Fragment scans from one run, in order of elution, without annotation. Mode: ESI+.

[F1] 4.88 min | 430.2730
strong (>30%): 89.061 103.079 133.086 269.080
medium (5-30%): 83.085 101.060 101.069 112.116 114.089 144.110 189.032 216.983 217.113 229.071 246.046 248.064 248.079 271.029 299.094 348.163 363.112 413.232

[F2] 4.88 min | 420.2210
strong (>30%): 112.114 207.061 207.079 293.150 403.209
medium (5-30%): 83.083 114.089 114.096 149.032 184.147 223.130 228.189 234.204 240.137 245.216 265.106 293.136 293.180 294.229 312.199 322.191 402.268

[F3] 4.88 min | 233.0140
strong (>30%): 69.045 151.123
weak (<5%): 83.086 152.123 152.131

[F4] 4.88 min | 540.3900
strong (>30%): 114.091 210.151 266.209 393.282 396.323 413.348 505.380 523.355 523.379 523.395 524.387
medium (5-30%): 131.122 227.184 244.197 284.233 392.285 393.268 396.335 410.297 410.313 411.296 522.417

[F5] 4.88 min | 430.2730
strong (>30%): 89.061 114.092 269.077
medium (5-30%): 112.108 115.093 121.105 133.084 133.090 145.018 147.112 177.124 185.084 207.105 217.141 220.170 228.161 241.082 244.097 265.159 283.113 331.125 402.054

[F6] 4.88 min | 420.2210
strong (>30%): 114.095 207.068 209.170 293.145
medium (5-30%): 112.119 149.023 161.134 179.026 179.038 184.132 228.157 229.046 229.060 247.058 273.075 273.158 277.710 293.165 294.153 297.042 314.171 403.244

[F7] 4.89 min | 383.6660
strong (>30%): 100.113 112.110 112.118 114.096 143.117 149.024 165.019 209.085 250.033 302.116 317.114 322.248 366.253
medium (5-30%): 155.129 158.081 182.063 231.809 269.070 284.162 302.173 365.199 367.250

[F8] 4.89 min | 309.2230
strong (>30%): 112.112
medium (5-30%): 99.044 100.112 111.044 111.053 113.116 210.146 228.101 228.113
weak (<5%): 80.059 96.046 100.119 105.034 153.094 165.137 168.139 198.152 210.099 211.117 212.170 213.082 249.174

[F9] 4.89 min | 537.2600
strong (>30%): 98.094 114.094 207.074 242.153 336.257 339.204 352.234 393.274 403.162 408.299 419.166 420.207 443.763 457.221 460.196 465.331 507.316 508.328 529.839
medium (5-30%): 200.055 287.188 476.319

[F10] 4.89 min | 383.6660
strong (>30%): 81.074 112.111 114.095 154.123 190.162
medium (5-30%): 101.064 130.058 166.096 177.120 180.147 191.122 212.075 254.213 266.209 271.064 275.067 284.145 285.074 285.137 301.104 348.172 366.268

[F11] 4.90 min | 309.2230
strong (>30%): 112.113
medium (5-30%): 83.088 99.046 100.113 111.045 198.150 210.093 211.095 227.145 228.101
weak (<5%): 100.046 105.037 112.051 114.091 182.100 203.148 211.155 213.124 217.146 272.992 273.198 309.226

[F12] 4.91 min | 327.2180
strong (>30%): 114.092
medium (5-30%): 112.115 166.017 166.121 209.165
weak (<5%): 83.084 84.045 100.119 112.109 113.117 115.092 115.100 157.101 200.125 208.144 210.126 227.170 238.184 245.140 264.111 279.206 309.220

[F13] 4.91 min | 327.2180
strong (>30%): 114.090 114.099 166.124
medium (5-30%): 96.086 100.122 112.117 115.096 115.100 138.128 146.051 227.175 228.126 268.122 269.074 279.208 282.134 309.198 327.220
weak (<5%): 145.059 172.105 214.207 246.152

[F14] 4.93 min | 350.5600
strong (>30%): 114.092 148.121 148.127 182.154 199.194 213.198 270.124 288.164 311.171
medium (5-30%): 95.017 115.103 139.077 163.082 202.128 233.061 233.145 251.180 258.205 263.165 269.145 315.124 333.142

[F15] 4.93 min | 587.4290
strong (>30%): 305.219
medium (5-30%): 306.223
weak (<5%): 300.103 467.336

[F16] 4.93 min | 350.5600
strong (>30%): 114.091 145.010 175.085 180.076 205.105 220.202 233.162 258.212 268.166 269.093 314.228 314.271 333.156 343.324
medium (5-30%): 96.083 97.067 116.116 162.080 186.132 213.199 218.088 333.207

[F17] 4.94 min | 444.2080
strong (>30%): 214.141 214.152 333.083
medium (5-30%): 114.090 213.087 213.099 215.146 232.152 269.095 284.133 313.161 344.777 347.212 348.152 351.070 352.215 355.095 379.321 379.354 407.210 426.230 426.255

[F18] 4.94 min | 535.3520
strong (>30%): 535.344
medium (5-30%): 139.043 207.072 210.145 244.204 247.104 335.752 341.147 351.753 386.953 435.340 437.694 438.114 455.821 463.292 464.328 464.345 464.831 473.346 499.325 501.269 517.340

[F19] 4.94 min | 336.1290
strong (>30%): 107.045 107.052 213.092
medium (5-30%): 84.083 167.085 214.092 237.124 255.173 318.226
weak (<5%): 91.057 114.088 124.079 143.049 149.021 180.069 185.101 195.079 204.172 227.154 236.165 247.083 247.808

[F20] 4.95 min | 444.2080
strong (>30%): 214.144 333.080
medium (5-30%): 114.093 180.142 208.141 213.089 227.164 262.175 318.174 426.073 426.227 444.205
weak (<5%): 132.080 167.075 234.092 312.231 313.173 335.098 346.140 372.304 426.245 427.313

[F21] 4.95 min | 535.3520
strong (>30%): 143.034 207.070 210.146 229.043 233.196 293.237 340.091 392.285 430.099 447.908 450.752 464.311 464.329 464.345 464.832 471.312 490.308 500.286 501.238 505.861 517.258 518.226

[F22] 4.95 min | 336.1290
strong (>30%): 107.049 213.090
medium (5-30%): 77.039 84.084 107.057 124.074 157.064 166.162 167.093 174.064 185.099 195.085 213.103 214.093 279.214 318.247
weak (<5%): 91.052 108.052 119.048 138.082 196.171 210.149

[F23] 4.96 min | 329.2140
strong (>30%): 114.091
medium (5-30%): 115.092 115.100 227.175 228.160
weak (<5%): 81.072 96.078 105.077 113.110 124.075 132.104 186.150 197.162 203.091 228.192 229.166 245.188 247.153 248.072

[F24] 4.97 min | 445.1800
strong (>30%): 114.094 214.148 333.084
medium (5-30%): 55.058 85.032 106.078 107.075 132.070 195.031 214.090 215.145 257.138 266.102 311.777 334.080 383.194 415.288 427.167 427.235 428.173 428.237 432.774

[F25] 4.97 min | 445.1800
strong (>30%): 110.098 151.055 168.140 184.178 209.165 245.168 258.157 276.132 327.071 327.138 329.204 333.087 364.156 426.345
medium (5-30%): 114.091 148.107 254.216 267.042 280.179 402.255 427.242 428.212

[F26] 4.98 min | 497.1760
strong (>30%): 349.185
medium (5-30%): 350.185
weak (<5%): 114.094 155.139

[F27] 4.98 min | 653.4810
strong (>30%): 341.244 413.361 453.350 523.394 526.433 635.490 636.472
medium (5-30%): 165.151 227.178 241.149 280.195 309.263 342.255 365.195 396.338 436.174 453.336 454.323 476.754 509.405 522.412 524.395

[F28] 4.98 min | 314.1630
strong (>30%): 81.033 97.077 107.087 112.075 114.095 117.070 121.105 130.085 138.132 143.088 155.137 167.109 168.965 185.118 186.095 212.109 223.084 232.155 233.131 273.101 296.189
medium (5-30%): 148.121

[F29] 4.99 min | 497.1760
strong (>30%): 349.184
medium (5-30%): 350.188
weak (<5%): 369.267 461.310

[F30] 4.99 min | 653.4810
strong (>30%): 453.337 523.388 635.496 636.481
medium (5-30%): 210.152 213.195 228.158 228.179 246.160 340.264 341.256 396.322 410.293 413.345 453.351 454.334 524.391 526.445 541.336 545.852 635.473 637.479

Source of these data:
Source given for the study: cover crops
Preparation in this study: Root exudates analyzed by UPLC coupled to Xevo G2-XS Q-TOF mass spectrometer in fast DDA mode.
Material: root exudate
Title: CoverCrop RootExudates LCMS/MS DDA
Tags: cover crops
